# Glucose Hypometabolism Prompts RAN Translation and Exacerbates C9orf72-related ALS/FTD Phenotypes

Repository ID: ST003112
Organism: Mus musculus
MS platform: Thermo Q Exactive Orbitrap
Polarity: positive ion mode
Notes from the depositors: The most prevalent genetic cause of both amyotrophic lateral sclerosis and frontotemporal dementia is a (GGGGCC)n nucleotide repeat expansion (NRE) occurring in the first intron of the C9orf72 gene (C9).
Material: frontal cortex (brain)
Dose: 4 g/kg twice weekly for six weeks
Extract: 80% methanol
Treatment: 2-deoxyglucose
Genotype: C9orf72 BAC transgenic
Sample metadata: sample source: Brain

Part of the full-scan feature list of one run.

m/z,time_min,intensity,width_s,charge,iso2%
239.138,9.46,4.1e4,34,-,-
120.102,9.46,3.5e4,14,-,-
243.108,9.48,2.5e5,7,-,-
122.096,9.48,2.4e5,51,-,-
234.076,9.48,2.3e5,47,-,-
329.128,9.48,1.9e5,7,-,-
233.914,9.48,1.6e5,36,-,-
276.191,9.48,1.4e5,7,-,-
198.042,9.48,1.3e5,10,-,-
262.128,9.48,1.2e5,7,-,-
235.912,9.48,1.1e5,36,-,-
127.086,9.48,9.0e4,49,-,-
198.974,9.48,8.9e4,6,-,-
373.218,9.48,4.5e4,5,-,-
336.086,9.50,4.5e5,6,-,-
203.138,9.50,2.3e5,10,-,-
198.112,9.50,1.7e5,50,-,-
155.010,9.50,1.4e5,7,-,-
198.088,9.50,1.3e5,9,-,-
115.094,9.50,1.1e5,47,-,-
362.093,9.50,1.0e5,6,-,-
199.180,9.50,9.5e4,10,-,-
138.055,9.50,7.3e4,43,-,-
210.053,9.52,1.6e5,5,-,-
384.064,9.52,1.3e5,5,-,-
356.077,9.54,2.0e5,8,-,-
786.160,9.54,1.3e5,7,-,-
277.083,9.54,1.3e5,6,-,-
362.082,9.56,3.9e5,10,-,-
235.024,9.56,1.7e5,6,-,-
72.055,9.56,1.6e5,7,-,-
262.035,9.56,1.1e5,5,-,-
110.060,9.56,8.3e4,47,-,-
307.146,9.56,4.7e4,14,-,-
411.160,9.58,5.6e5,10,-,-
668.262,9.58,4.4e5,6,-,-
258.120,9.58,3.4e5,11,-,-
132.035,9.58,2.7e5,8,-,-
361.086,9.58,1.1e5,8,-,-
284.106,9.60,3.1e5,8,-,-
132.056,9.60,2.8e5,12,-,-
316.162,9.60,1.6e5,6,-,-
131.081,9.60,1.2e5,4,-,-
259.107,9.62,3.7e5,14,-,-
184.073,9.62,3.2e5,12,-,-
673.298,9.62,2.6e5,6,-,-
493.152,9.62,1.6e5,10,-,-
124.999,9.62,1.5e5,16,-,-
241.129,9.64,2.4e5,11,-,-
782.384,9.66,1.7e5,7,-,-
115.050,9.68,5.8e5,7,-,-
271.070,9.68,3.1e5,12,-,-
155.062,9.68,2.3e5,19,-,-
417.199,9.68,2.1e5,5,-,-
87.055,9.68,1.5e5,8,-,-
170.032,9.70,5.5e5,15,-,-
788.423,9.70,2.9e5,8,-,-
286.130,9.70,1.7e5,13,-,-
102.091,9.72,2.7e5,12,-,-
864.446,9.72,7.4e4,8,-,-
547.265,9.74,4.9e5,17,1,-
809.402,9.74,4.0e5,13,-,-
678.334,9.74,3.7e5,15,-,-
230.044,9.74,2.5e5,11,-,-
122.096,9.74,1.8e5,7,-,-
852.954,9.76,2.0e5,5,-,-
245.135,9.76,1.7e5,13,-,-
72.055,9.78,3.4e5,12,-,-
177.074,9.78,1.6e5,15,-,-
255.144,9.80,4.2e5,13,-,-
87.078,9.80,3.7e5,23,-,-
918.489,9.80,1.9e5,13,-,-
863.945,9.80,7.2e4,7,-,-
132.095,9.84,3.6e5,22,-,-
115.063,9.84,2.4e5,18,-,-
115.086,9.84,1.5e5,5,-,-
132.045,9.86,2.9e5,10,-,-
249.155,9.86,2.6e5,16,-,-
186.105,9.86,1.8e5,13,-,-
132.241,9.86,1.7e5,12,-,-
810.404,9.86,1.2e5,15,-,-
127.061,9.86,1.2e5,21,-,-
130.063,9.86,1.1e5,11,-,-
260.134,9.88,4.8e5,14,-,-
165.050,9.92,1.7e5,24,-,-
307.109,9.92,5.2e4,7,-,-
438.177,9.92,4.3e4,10,-,-
132.031,9.94,2.1e5,7,-,-
126.102,9.94,1.5e5,13,-,-
96.044,9.94,1.5e5,27,-,-
131.162,9.94,1.3e5,16,-,-
91.052,9.94,5.3e4,11,-,-
272.207,9.94,5.2e4,8,-,-
176.040,9.96,1.6e5,12,-,-
161.092,9.96,1.5e5,8,-,-
110.060,9.96,1.3e5,28,-,-
252.077,9.96,1.2e5,10,-,-
132.064,9.98,4.1e5,5,-,-
132.040,9.98,1.8e5,14,-,-
210.053,9.98,1.4e5,15,-,-
74.060,10.00,3.9e5,22,-,-
277.161,10.00,3.6e5,8,-,-
172.169,10.00,9.4e4,11,-,-
287.145,10.00,9.1e4,9,-,-
207.158,10.00,8.3e4,8,-,-
89.060,10.00,7.4e4,13,-,-
112.112,10.00,6.2e4,11,-,-
133.061,10.02,2.6e5,11,-,-
160.108,10.02,2.1e5,10,-,-
84.064,10.02,1.9e5,31,-,-
164.029,10.02,1.9e5,11,-,-
106.086,10.02,1.2e5,5,-,-
193.143,10.02,9.6e4,21,-,-
254.160,10.04,5.6e5,22,-,-
207.123,10.04,1.6e5,18,-,-
119.089,10.04,9.8e4,34,-,-
372.223,10.04,6.1e4,12,-,-
210.169,10.04,3.8e4,12,-,-
105.042,10.06,3.9e5,10,-,-
236.112,10.06,2.3e5,13,-,-
200.022,10.06,1.6e5,17,-,-
103.086,10.06,8.7e4,15,-,-
122.060,10.06,6.7e4,13,-,-
199.038,10.06,6.4e4,12,-,-
191.102,10.06,6.1e4,7,-,-
207.079,10.06,3.3e4,7,-,-
184.096,10.08,4.5e5,21,-,-
194.117,10.08,2.0e5,23,-,-
137.071,10.08,1.7e5,15,-,-
235.024,10.08,1.4e5,13,-,-
140.001,10.08,1.3e5,17,-,-
102.066,10.08,1.1e5,15,-,-
182.031,10.08,1.1e5,29,-,-
204.122,10.08,9.8e4,13,-,-
128.081,10.08,9.6e4,11,-,-
124.075,10.08,7.5e4,15,-,-
155.053,10.10,2.9e5,10,-,-
178.058,10.10,2.1e5,17,-,-
176.091,10.10,2.0e5,11,-,-
245.106,10.10,1.8e5,18,-,-
124.039,10.10,7.9e4,12,-,-
129.102,10.10,7.1e4,12,-,-
120.055,10.10,7.1e4,11,-,-
146.117,10.10,6.8e4,10,-,-
222.004,10.10,6.3e4,11,-,-
113.071,10.10,5.6e4,10,-,-
128.953,10.10,4.6e4,5,-,-
227.085,10.12,3.0e5,12,-,-
291.020,10.12,9.3e4,7,-,-
279.117,10.12,8.2e4,13,-,-
255.164,10.12,7.4e4,15,-,-
329.004,10.12,7.4e4,12,-,-
82.048,10.12,7.2e4,11,-,-
193.081,10.12,6.9e4,10,-,-
117.102,10.12,6.9e4,11,-,-
151.086,10.12,6.5e4,9,-,-
218.102,10.12,6.0e4,5,-,-
212.148,10.12,5.7e4,9,-,-
165.113,10.12,5.4e4,11,-,-
204.097,10.12,4.2e4,7,-,-
95.060,10.14,5.0e5,66,-,-
86.060,10.14,2.9e5,4,-,-
269.039,10.14,2.8e5,7,-,-
234.076,10.14,1.7e5,16,-,-
140.010,10.14,1.1e5,9,-,-
536.163,10.14,7.1e4,10,-,-
223.058,10.14,7.1e4,10,-,-
123.091,10.14,5.8e4,13,-,-
259.024,10.14,4.8e4,13,-,-
117.066,10.14,4.8e4,7,-,-
198.112,10.14,4.1e4,7,-,-
124.087,10.16,3.8e5,33,-,-
111.055,10.16,2.2e5,22,-,-
126.102,10.16,1.7e5,18,-,-
162.076,10.16,1.3e5,10,-,-
122.081,10.16,1.3e5,12,-,-
120.101,10.16,1.0e5,13,-,-
186.123,10.16,9.5e4,15,-,-
205.104,10.16,8.4e4,11,-,-
194.102,10.16,8.4e4,7,-,-
173.020,10.16,7.5e4,6,-,-
206.077,10.16,7.3e4,17,-,-
112.075,10.16,7.1e4,9,-,-
114.127,10.16,6.8e4,13,-,-
94.052,10.16,6.6e4,15,-,-
84.081,10.16,6.3e4,13,-,-
97.076,10.16,6.2e4,6,-,-
137.065,10.16,5.8e4,5,-,-
134.071,10.16,5.5e4,7,-,-
156.138,10.16,5.3e4,11,-,-
169.097,10.16,5.3e4,6,-,-
198.123,10.16,5.2e4,10,-,-
504.190,10.16,5.2e4,5,-,-
72.081,10.16,5.0e4,19,-,-
262.035,10.16,5.0e4,11,-,-
155.117,10.16,4.7e4,12,-,-
112.023,10.16,4.6e4,9,-,-
175.107,10.19,3.4e5,15,-,-
278.124,10.19,2.6e5,10,-,-
195.122,10.19,2.3e5,31,-,-
191.040,10.19,2.0e5,6,-,-
116.107,10.19,2.0e5,36,-,-
235.912,10.19,1.7e5,11,-,-
140.106,10.19,1.7e5,23,-,-
157.073,10.19,1.7e5,18,-,-
169.985,10.19,1.5e5,6,-,-
322.105,10.19,1.3e5,8,-,-
163.053,10.19,1.1e5,11,-,-
115.094,10.19,1.1e5,18,-,-
170.096,10.19,1.1e5,32,-,-
359.202,10.19,8.1e4,6,-,-
136.021,10.19,7.9e4,7,-,-
138.091,10.19,7.6e4,14,-,-
155.081,10.19,7.3e4,17,-,-
164.128,10.19,7.1e4,12,-,-
204.086,10.19,5.9e4,4,-,-
135.055,10.19,5.2e4,10,-,-
225.053,10.19,5.0e4,6,-,-
172.132,10.19,5.0e4,13,-,-
252.143,10.19,4.2e4,5,-,-
186.185,10.19,4.1e4,15,-,-
367.149,10.21,3.9e5,13,1,-
112.087,10.21,3.6e5,22,-,-
185.032,10.21,2.6e5,6,-,-
315.126,10.21,1.4e5,5,-,-
246.180,10.21,1.3e5,13,-,-
151.047,10.21,1.2e5,7,-,-
272.171,10.21,9.4e4,7,-,-
259.092,10.21,9.2e4,6,-,-
246.155,10.21,8.5e4,10,-,-
350.120,10.21,5.3e4,8,-,-
226.049,10.21,4.9e4,5,-,-
198.168,10.21,4.7e4,11,-,-
233.914,10.23,2.0e5,12,-,-
88.075,10.23,1.8e5,22,-,-
249.174,10.23,1.4e5,19,-,-
168.122,10.23,1.4e5,25,-,-
108.080,10.23,1.1e5,23,-,-
158.117,10.23,1.0e5,19,-,-
166.097,10.23,9.6e4,15,-,-
278.145,10.23,9.3e4,5,-,-
389.344,10.23,7.2e4,17,-,-
130.097,10.23,6.6e4,5,-,-
267.075,10.23,6.4e4,8,-,-
322.153,10.23,6.1e4,7,-,-
758.218,10.23,5.5e4,18,-,-
191.164,10.23,5.5e4,15,-,-
345.077,10.25,5.1e5,12,1,-
190.118,10.25,2.4e5,11,-,-
172.152,10.25,1.4e5,31,-,-
177.099,10.25,9.2e4,7,-,-
199.180,10.25,8.3e4,21,-,-
370.196,10.25,8.1e4,5,-,-
104.061,10.27,2.0e5,19,-,-
229.227,10.27,1.9e5,64,-,-
610.181,10.27,8.7e4,10,-,-
173.092,10.27,8.6e4,12,-,-
146.165,10.27,8.2e4,7,-,-
104.065,10.28,4.9e5,11,-,-
130.044,10.28,4.7e5,11,-,-
104.063,10.28,2.8e5,12,-,-
358.163,10.28,1.6e5,12,-,-
419.086,10.30,1.5e5,17,-,-
126.013,10.32,3.3e5,12,-,-
75.031,10.32,4.9e4,13,-,-
668.188,10.34,4.8e5,8,1,-
104.058,10.34,2.7e5,11,-,-
793.200,10.34,2.7e5,8,1,-
215.069,10.34,2.1e5,11,-,-
104.081,10.34,1.7e5,13,-,-
418.159,10.34,1.6e5,5,-,-
104.093,10.34,1.5e5,11,-,-
918.215,10.34,1.4e5,5,-,-
172.073,10.34,7.4e4,11,-,-
897.162,10.36,5.4e5,9,1,37
131.047,10.36,4.4e5,11,-,-
625.181,10.36,3.5e5,11,-,-
750.194,10.36,1.4e5,7,-,-
130.053,10.38,5.7e5,13,-,-
147.085,10.38,5.7e5,15,-,-
729.142,10.38,5.4e5,8,1,-
393.076,10.38,5.3e5,9,-,-
354.099,10.38,4.0e5,7,-,-
398.032,10.38,3.1e5,12,-,-
80.049,10.38,2.7e5,19,-,-
149.037,10.38,2.2e5,9,-,-
854.154,10.38,2.2e5,8,-,-
544.100,10.38,1.9e5,14,-,-
979.168,10.38,1.7e5,7,-,-
112.039,10.38,1.7e5,13,-,-
168.047,10.38,1.6e5,8,-,-
144.045,10.38,1.3e5,11,-,-
250.139,10.38,9.8e4,18,-,-
794.127,10.38,6.8e4,15,-,-
145.097,10.40,4.8e5,16,-,-
129.073,10.40,3.8e5,18,-,-
268.084,10.40,2.2e5,14,-,-
520.087,10.40,1.9e5,6,-,-
82.065,10.40,1.8e5,18,-,-
247.096,10.40,1.5e5,20,-,-
130.060,10.40,1.3e5,21,-,-
80.964,10.40,7.6e4,14,-,-
144.048,10.40,7.4e4,12,-,-
211.074,10.40,6.8e4,8,-,-
147.058,10.42,2.1e5,13,-,-
751.091,10.42,1.7e5,6,-,-
163.977,10.42,1.3e5,9,-,-
457.161,10.42,6.5e4,11,-,-
104.075,10.44,5.4e5,14,-,-
176.091,10.44,3.6e5,11,-,-
523.046,10.44,2.6e5,13,-,-
126.032,10.44,2.2e5,6,-,-
252.034,10.44,2.1e5,8,-,-
166.086,10.44,1.4e5,42,-,-
126.059,10.44,1.2e5,14,-,-
89.048,10.44,1.2e5,15,-,-
731.137,10.44,1.0e5,8,-,-
189.030,10.46,2.0e5,13,-,-
195.122,10.46,1.9e5,25,-,-
112.050,10.46,1.5e5,77,-,-
202.122,10.46,1.4e5,26,-,-
166.097,10.46,1.1e5,30,-,-
158.117,10.46,1.1e5,32,-,-
413.175,10.48,2.4e5,9,-,-
122.096,10.48,2.3e5,461,-,-
246.021,10.48,1.8e5,11,-,-
435.126,10.48,1.7e5,7,-,-
326.029,10.48,9.7e4,8,-,-
348.069,10.48,9.6e4,14,-,-
138.091,10.48,7.2e4,6,-,-
207.018,10.50,3.5e5,15,-,-
168.043,10.50,2.5e5,11,-,-
810.130,10.50,1.5e5,11,-,-
163.053,10.50,1.0e5,7,-,-
131.081,10.50,8.0e4,31,-,-
258.063,10.50,7.1e4,8,-,-
131.055,10.50,4.3e4,10,-,-
76.039,10.52,5.2e5,5,-,-
130.045,10.52,2.7e5,8,-,-
456.180,10.52,1.6e5,10,-,-
773.074,10.52,1.6e5,12,-,-
209.016,10.52,1.5e5,12,-,-
141.065,10.52,1.2e5,40,-,-
205.118,10.52,1.1e5,10,-,-
182.031,10.52,8.5e4,5,-,-
256.080,10.52,8.2e4,5,-,-
290.134,10.52,7.5e4,13,-,-
172.133,10.52,6.3e4,22,-,-
186.185,10.52,6.1e4,16,-,-
574.093,10.54,2.5e5,10,1,-
332.094,10.54,1.7e5,10,-,-
149.070,10.54,9.9e4,32,-,-
99.055,10.54,8.8e4,29,-,-
127.061,10.54,7.5e4,26,-,-
124.112,10.54,7.1e4,8,-,-
189.086,10.54,6.9e4,11,-,-
198.168,10.54,6.6e4,11,-,-
310.131,10.54,6.0e4,10,-,-
287.047,10.54,5.2e4,8,-,-
156.065,10.54,4.0e4,10,-,-
201.015,10.56,4.5e5,11,-,-
304.149,10.56,1.0e5,7,-,-
140.001,10.56,9.3e4,20,-,-
504.191,10.56,8.8e4,19,-,-
218.042,10.56,6.9e4,8,-,-
120.055,10.56,6.2e4,19,-,-
186.034,10.56,5.2e4,10,-,-
150.054,10.56,4.8e4,26,-,-
149.077,10.56,4.1e4,11,-,-
265.084,10.58,2.3e5,10,-,-
389.238,10.58,1.1e5,13,-,-
200.022,10.58,9.2e4,29,-,-
124.075,10.58,8.0e4,23,-,-
165.113,10.58,6.7e4,22,-,-
536.163,10.58,6.5e4,15,-,-
146.092,10.58,5.5e4,13,-,-
151.086,10.58,5.4e4,25,-,-
156.101,10.58,5.3e4,12,-,-
123.091,10.58,5.1e4,17,-,-
217.129,10.58,4.9e4,12,-,-
157.133,10.58,4.9e4,28,-,-
758.218,10.58,4.9e4,24,-,-
508.103,10.58,4.5e4,5,-,-
112.087,10.60,4.8e5,14,-,-
132.071,10.60,2.9e5,20,-,-
132.080,10.60,2.2e5,29,-,-
233.914,10.60,1.8e5,13,-,-
201.053,10.60,1.6e5,8,-,-
258.074,10.60,1.1e5,7,-,-
132.069,10.60,8.5e4,22,-,-
247.128,10.60,8.0e4,11,-,-
136.021,10.60,7.5e4,20,-,-
169.985,10.60,7.4e4,10,-,-
236.134,10.60,5.3e4,12,-,-
161.128,10.62,2.2e5,14,-,-
235.912,10.62,2.1e5,14,-,-
148.096,10.62,1.7e5,31,-,-
116.034,10.62,1.4e5,11,-,-
102.091,10.62,1.3e5,23,-,-
329.192,10.62,1.0e5,10,-,-
